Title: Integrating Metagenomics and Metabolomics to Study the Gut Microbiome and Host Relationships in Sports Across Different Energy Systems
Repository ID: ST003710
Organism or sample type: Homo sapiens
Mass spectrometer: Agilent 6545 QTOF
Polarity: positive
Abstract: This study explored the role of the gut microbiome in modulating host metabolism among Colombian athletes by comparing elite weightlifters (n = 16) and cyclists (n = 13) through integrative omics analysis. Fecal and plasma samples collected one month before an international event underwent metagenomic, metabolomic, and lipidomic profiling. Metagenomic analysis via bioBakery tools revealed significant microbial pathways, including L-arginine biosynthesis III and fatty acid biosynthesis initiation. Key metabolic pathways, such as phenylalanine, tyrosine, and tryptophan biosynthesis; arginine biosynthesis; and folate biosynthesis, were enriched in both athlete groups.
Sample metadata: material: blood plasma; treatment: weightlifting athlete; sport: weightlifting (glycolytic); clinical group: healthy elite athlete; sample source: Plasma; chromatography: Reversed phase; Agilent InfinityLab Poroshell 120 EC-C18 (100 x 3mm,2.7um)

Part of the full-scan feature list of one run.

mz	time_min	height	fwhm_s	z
109.101	15.99	6.0e3	15	-
299.258	15.99	5.8e3	4	-
123.117	15.99	3.9e3	14	-
133.101	15.99	2.4e3	17	-
119.086	15.99	2.3e3	21	-
207.175	16.00	6.8e3	4	-
540.499	16.00	4.6e3	5	-
733.610	16.00	4.3e3	83	-
735.025	16.00	3.8e3	5	-
489.352	16.00	3.0e3	10	-
722.552	16.00	1.9e3	17	-
828.607	16.02	6.4e3	4	-
721.557	16.02	2.4e3	9	-
799.636	16.04	2.9e3	13	-
551.633	16.04	1.9e3	15	-
698.256	16.04	1.9e3	7	-
700.524	16.05	4.7e3	8	-
537.414	16.05	2.5e3	7	-
597.510	16.05	2.4e3	8	-
458.348	16.05	2.4e3	10	-
899.496	16.05	1.9e3	35	-
612.557	16.07	4.6e3	6	-
732.661	16.07	1.9e3	12	-
85.941	16.07	1.6e3	8	-
788.662	16.09	7.7e3	11	-
433.369	16.09	6.6e3	6	-
752.639	16.09	2.5e3	10	-
589.445	16.09	1.9e3	15	-
617.475	16.10	4.2e3	6	-
533.456	16.10	4.1e3	8	-
265.253	16.10	3.8e3	6	-
720.575	16.10	3.1e3	8	-
283.263	16.10	2.9e3	14	-
817.622	16.10	2.4e3	12	-
580.502	16.10	2.0e3	6	-
865.529	16.10	1.7e3	18	-
339.183	16.12	1.0e4	5	-
802.541	16.12	9.4e3	4	1
419.317	16.12	9.3e3	48	1
491.372	16.12	8.7e3	6	1
575.468	16.12	7.9e3	5	1
523.437	16.12	7.7e3	3	-
778.539	16.12	7.7e3	6	1
752.559	16.12	7.3e3	85	1
821.624	16.12	6.2e3	145	-
740.552	16.12	5.6e3	10	1
467.375	16.12	5.2e3	4	-
822.596	16.12	5.2e3	25	1
805.613	16.12	5.1e3	6	-
850.565	16.12	4.8e3	9	-
831.624	16.12	4.5e3	7	-
860.611	16.12	4.4e3	6	-
656.495	16.12	4.3e3	6	-
447.347	16.12	4.2e3	7	-
614.601	16.12	3.8e3	6	-
844.622	16.12	3.6e3	11	1
842.604	16.12	3.5e3	9	-
778.574	16.12	3.4e3	77	-
121.029	16.12	3.0e3	37	-
749.554	16.12	2.6e3	6	-
800.578	16.12	2.6e3	12	-
149.037	16.12	2.6e3	17	-
505.425	16.12	2.5e3	8	-
766.654	16.12	2.3e3	11	-
111.117	16.12	1.9e3	11	-
573.451	16.12	1.9e3	5	-
628.376	16.12	1.9e3	24	-
825.617	16.12	1.7e3	28	-
744.699	16.12	1.6e3	7	-
849.655	16.12	1.6e3	14	-
822.634	16.14	7.4e3	145	-
593.478	16.14	7.3e3	5	-
740.522	16.14	4.6e3	88	-
615.461	16.14	4.3e3	4	1
391.358	16.14	2.9e3	5	-
815.540	16.14	2.8e3	6	-
837.682	16.14	2.1e3	8	-
560.476	16.14	1.8e3	8	-
826.587	16.14	1.7e3	6	-
872.552	16.14	1.7e3	7	-
667.528	16.15	6.1e3	5	-
678.563	16.15	2.9e3	30	-
750.545	16.17	5.2e3	102	1
612.470	16.17	4.5e3	4	-
423.384	16.17	3.3e3	5	-
463.377	16.17	2.9e3	4	-
920.470	16.18	1.8e3	16	-
677.561	16.20	4.8e3	31	-
636.952	16.20	3.5e3	4	-
866.523	16.20	1.5e3	12	-
535.399	16.22	5.5e3	7	-
830.694	16.22	2.2e3	35	-
133.101	16.22	1.9e3	10	-
77.941	16.22	1.5e3	16	-
299.259	16.23	6.2e3	7	-
568.444	16.23	5.2e3	5	-
253.253	16.23	4.7e3	5	-
263.237	16.23	4.2e3	12	-
615.448	16.23	3.3e3	4	-
95.086	16.23	2.8e3	10	-
591.431	16.23	2.8e3	19	-
721.592	16.23	2.4e3	31	-
589.446	16.23	1.9e3	5	-
770.514	16.23	1.9e3	13	-
800.615	16.25	4.5e3	150	-
823.639	16.25	4.2e3	82	-
614.939	16.25	3.7e3	4	-
547.404	16.25	2.4e3	31	-
159.065	16.27	7.9e3	4	-
773.650	16.27	4.4e3	17	1
590.454	16.27	4.0e3	25	-
793.654	16.27	2.6e3	8	-
495.405	16.28	8.1e3	6	1
452.395	16.28	4.0e3	11	-
309.279	16.28	3.7e3	95	-
477.395	16.28	3.5e3	11	-
517.388	16.28	3.0e3	21	-
804.607	16.28	2.6e3	11	-
435.369	16.28	2.0e3	11	-
741.641	16.28	1.8e3	9	-
568.468	16.28	1.6e3	7	-
524.417	16.30	7.1e3	4	-
592.928	16.30	5.9e3	4	2
814.685	16.30	4.9e3	149	-
725.608	16.30	1.9e3	14	-
716.523	16.30	1.6e3	10	-
284.296	16.32	7.6e3	5	-
776.584	16.32	3.7e3	17	-
610.504	16.32	3.4e3	4	-
372.102	16.32	2.5e3	16	-
835.252	16.32	2.3e3	13	-
419.350	16.32	2.0e3	11	-
279.094	16.32	2.0e3	12	-
552.197	16.32	2.0e3	5	-
539.433	16.32	1.7e3	5	-
117.091	16.32	1.4e3	7	-
570.914	16.33	7.8e3	4	2
748.530	16.33	3.0e3	59	-
580.499	16.33	1.7e3	4	-
834.709	16.33	1.6e3	10	-
830.641	16.33	1.6e3	7	-
756.591	16.35	4.5e3	15	-
197.190	16.37	3.0e3	6	-
628.513	16.37	2.8e3	6	-
304.319	16.37	2.7e3	7	-
177.112	16.37	2.6e3	40	-
830.618	16.37	2.0e3	8	-
675.511	16.37	1.8e3	17	-
480.390	16.38	7.6e3	5	1
775.604	16.38	5.1e3	170	-
642.631	16.38	4.4e3	7	1
815.690	16.38	1.9e3	19	-
950.480	16.38	1.7e3	7	-
798.631	16.40	5.8e3	31	-
852.256	16.40	3.3e3	14	-
1002.285	16.40	2.5e3	74	-
878.483	16.40	1.6e3	10	-
851.264	16.42	4.4e3	22	-
719.579	16.42	2.4e3	47	-
619.491	16.42	1.8e3	11	-
721.556	16.42	1.6e3	10	-
535.946	16.43	4.5e3	4	-
372.294	16.43	1.8e3	6	-
910.522	16.43	1.3e3	8	-
774.657	16.45	2.6e3	25	-
837.680	16.47	2.2e3	11	-
801.676	16.47	2.2e3	18	-
699.258	16.47	2.1e3	4	-
270.334	16.47	1.6e3	8	-
728.576	16.48	4.8e3	66	-
854.624	16.48	2.0e3	33	-
1081.308	16.48	1.4e3	7	-
647.514	16.50	1.0e4	12	1
523.437	16.50	9.2e3	6	1
319.299	16.50	6.3e3	4	-
549.452	16.50	2.2e3	36	-
495.405	16.51	1.0e4	6	-
496.420	16.51	8.0e3	7	1
666.640	16.51	7.9e3	18	-
517.388	16.51	6.8e3	4	-
441.299	16.51	4.0e3	7	-
610.506	16.51	3.7e3	12	-
992.742	16.51	2.3e3	10	-
844.621	16.51	2.2e3	24	-
816.644	16.51	2.1e3	20	-
85.102	16.51	2.0e3	7	-
796.738	16.51	1.6e3	11	-
575.501	16.51	1.6e3	7	-
758.317	16.51	1.6e3	9	-
617.476	16.53	7.6e3	6	-
284.332	16.53	6.2e3	96	-
553.391	16.53	5.0e3	12	-
89.060	16.53	4.1e3	134	-
816.626	16.53	3.3e3	49	-
381.299	16.53	3.1e3	5	-
150.027	16.53	2.6e3	51	-
633.469	16.53	2.5e3	12	-
668.616	16.53	2.5e3	14	-
543.403	16.53	2.4e3	6	-
501.381	16.53	2.4e3	5	-
402.359	16.53	2.3e3	24	-
682.511	16.53	2.1e3	9	-
599.465	16.53	2.1e3	8	-
755.550	16.53	1.8e3	14	-
340.393	16.53	1.7e3	7	-
825.596	16.53	1.6e3	5	-
521.421	16.55	6.2e3	12	-
547.520	16.55	4.6e3	8	-
295.227	16.55	2.9e3	11	-
587.511	16.55	2.4e3	4	-
651.145	16.56	2.1e3	24	-
815.580	16.56	2.0e3	13	-
111.117	16.56	2.0e3	8	-
543.427	16.56	1.6e3	7	-
469.362	16.58	1.0e4	5	2
460.848	16.58	9.3e3	4	2
689.201	16.58	2.7e3	42	-
815.684	16.58	2.2e3	11	-
870.651	16.58	2.1e3	19	-
801.620	16.58	1.8e3	12	-
393.321	16.58	1.5e3	11	-
505.425	16.60	5.3e3	10	-
834.256	16.60	3.9e3	71	1
667.644	16.60	3.7e3	21	-
776.609	16.60	2.9e3	43	-
904.479	16.60	1.7e3	10	-
600.470	16.60	1.6e3	12	-
820.619	16.61	1.0e4	84	-
540.448	16.61	6.8e3	10	1
304.227	16.61	4.7e3	4	-
447.347	16.61	3.6e3	10	-
298.380	16.61	2.2e3	18	-
895.337	16.61	1.7e3	6	-
1081.807	16.61	1.7e3	7	-
429.089	16.63	7.2e3	35	-
430.090	16.63	3.4e3	46	-
373.101	16.63	3.0e3	8	-
898.609	16.63	2.2e3	33	-
752.635	16.63	2.0e3	17	-
431.087	16.63	2.0e3	26	-
357.067	16.63	1.8e3	13	-
764.636	16.63	1.7e3	16	-
107.086	16.65	2.4e3	13	-
545.411	16.65	2.2e3	8	-
326.399	16.65	1.6e3	9	-
425.306	16.66	7.5e3	4	-
751.569	16.66	5.7e3	39	-
826.624	16.66	3.8e3	36	-
721.560	16.66	1.5e3	8	-
425.364	16.68	5.4e3	28	-
692.620	16.68	3.8e3	9	-
636.595	16.68	3.6e3	10	-
565.568	16.68	3.5e3	30	-
734.616	16.68	2.6e3	10	-
279.094	16.68	2.2e3	13	-
676.547	16.68	1.3e3	9	-
223.064	16.70	6.5e3	4	-
155.070	16.70	3.7e3	28	-
127.148	16.70	2.3e3	7	-
747.647	16.70	1.9e3	9	-
283.264	16.70	1.8e3	7	-
81.070	16.70	1.8e3	9	-
735.607	16.70	1.6e3	7	-
437.359	16.71	3.4e3	4	-
620.494	16.71	1.8e3	5	-
584.474	16.73	6.8e3	10	1
839.635	16.73	5.1e3	147	-
591.430	16.73	3.0e3	13	-
733.613	16.73	2.5e3	17	-
830.605	16.73	2.2e3	7	-
637.598	16.73	2.0e3	6	-
796.707	16.73	2.0e3	7	-
85.101	16.73	1.7e3	10	-
674.506	16.75	3.6e3	87	-
924.271	16.75	3.2e3	18	1
828.607	16.75	3.2e3	24	-
740.557	16.75	2.4e3	20	-
441.298	16.75	2.1e3	11	-
827.627	16.75	2.0e3	13	-
802.621	16.75	1.9e3	15	-
212.238	16.76	2.5e3	28	-
304.333	16.76	1.8e3	48	-
127.076	16.76	1.7e3	7	-
999.290	16.78	6.1e3	118	-
628.501	16.78	5.5e3	10	1
435.348	16.78	3.3e3	8	-
820.671	16.78	2.6e3	9	-
749.583	16.78	2.2e3	6	-
922.472	16.78	2.0e3	15	-
407.389	16.78	1.9e3	6	-
251.201	16.80	4.1e3	4	-
728.525	16.80	2.8e3	30	-
926.269	16.80	2.7e3	16	-
753.568	16.80	2.6e3	17	-
135.117	16.80	2.2e3	9	-
535.399	16.80	2.1e3	8	-
909.348	16.80	2.1e3	18	-
458.347	16.80	1.7e3	11	-
859.499	16.81	4.3e3	54	-
488.396	16.81	3.8e3	5	-
563.430	16.81	3.3e3	10	-
705.515	16.81	3.2e3	4	-
298.380	16.81	2.1e3	10	-
803.594	16.81	2.1e3	17	-
854.609	16.81	2.0e3	6	-
776.573	16.83	5.3e3	70	-
327.253	16.83	2.7e3	5	-
878.701	16.83	2.4e3	21	-
805.623	16.83	1.8e3	8	-
801.675	16.83	1.5e3	18	-
798.629	16.84	5.6e3	8	-
637.501	16.84	4.3e3	9	-
333.335	16.84	3.9e3	110	-
615.519	16.84	3.9e3	5	-
503.410	16.84	3.6e3	13	-
543.402	16.84	2.8e3	14	-
610.504	16.84	2.7e3	13	-
898.463	16.84	2.4e3	112	-
558.461	16.84	2.1e3	7	-
882.490	16.86	8.8e3	50	-
745.559	16.86	8.7e3	18	-
299.351	16.86	7.0e3	51	-
654.605	16.86	5.6e3	8	1
391.357	16.86	4.2e3	10	-
858.650	16.86	3.6e3	5	-
856.715	16.86	3.4e3	178	1
672.526	16.86	3.2e3	17	-
819.514	16.86	2.6e3	25	-
733.604	16.86	2.4e3	14	-
752.638	16.86	2.4e3	7	-
279.094	16.86	2.0e3	17	-
851.256	16.88	6.4e3	10	1
1000.289	16.88	5.6e3	86	-
840.486	16.88	4.4e3	46	1
824.617	16.88	2.8e3	39	-
59.050	16.88	2.7e3	16	-
672.475	16.88	1.9e3	8	-
948.468	16.89	4.0e3	51	-
283.263	16.89	2.5e3	14	-
729.696	16.89	2.4e3	9	-
802.633	16.89	2.2e3	9	-
767.656	16.89	2.1e3	5	-
253.253	16.89	2.0e3	8	-
866.502	16.89	1.9e3	21	-
968.717	16.89	1.9e3	14	-
139.112	16.89	1.8e3	9	-
425.400	16.91	5.3e3	4	-
97.101	16.91	3.9e3	18	-
299.259	16.91	3.6e3	7	-
263.238	16.91	2.8e3	43	-
739.569	16.91	2.2e3	11	-
133.101	16.91	1.9e3	7	-
717.563	16.91	1.8e3	5	-
765.545	16.93	9.2e3	34	-
708.513	16.93	8.3e3	20	1
586.452	16.93	4.9e3	50	-
607.392	16.93	4.5e3	21	1
902.463	16.93	3.6e3	23	1
701.411	16.93	3.6e3	21	-
671.469	16.93	3.1e3	11	-
607.435	16.93	2.8e3	8	-
69.070	16.93	2.0e3	14	-
826.550	16.93	1.7e3	11	-
896.452	16.94	4.2e3	72	1
1001.287	16.94	3.6e3	114	-
85.102	16.94	2.0e3	5	-
685.437	16.96	9.4e3	21	1
908.508	16.96	6.7e3	42	-
507.428	16.96	3.7e3	5	-
777.575	16.96	3.1e3	77	-
102.092	16.96	2.3e3	15	-
736.577	16.96	1.8e3	9	-
726.572	16.98	8.5e3	7	-
858.496	16.98	7.2e3	62	-
463.400	16.98	7.1e3	5	-
563.429	16.98	5.3e3	5	-
682.488	16.98	3.6e3	28	-
738.571	16.98	3.5e3	23	-
776.608	16.98	2.7e3	16	-
633.472	16.98	2.6e3	14	-
949.470	16.98	2.5e3	59	1
434.362	16.98	2.3e3	5	-
904.475	16.98	2.3e3	14	-
802.668	16.98	2.3e3	26	-
587.449	16.98	2.0e3	12	-
393.323	16.98	2.0e3	8	-
829.602	16.98	1.8e3	6	-
835.661	16.98	1.7e3	6	-
547.435	16.99	9.2e3	5	-
436.401	16.99	9.1e3	5	-
569.421	16.99	7.2e3	4	-
998.290	16.99	6.3e3	117	-
403.359	16.99	5.0e3	21	-
723.510	16.99	3.6e3	112	-
631.435	16.99	3.2e3	8	-
485.383	16.99	2.8e3	4	-
766.654	17.01	3.5e3	5	-
861.509	17.01	2.9e3	101	-
774.651	17.01	2.8e3	11	-
789.669	17.01	2.8e3	14	-
